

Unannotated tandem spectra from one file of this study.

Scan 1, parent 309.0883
strong (>30%): 257.0825
medium (5-30%): 258.0859
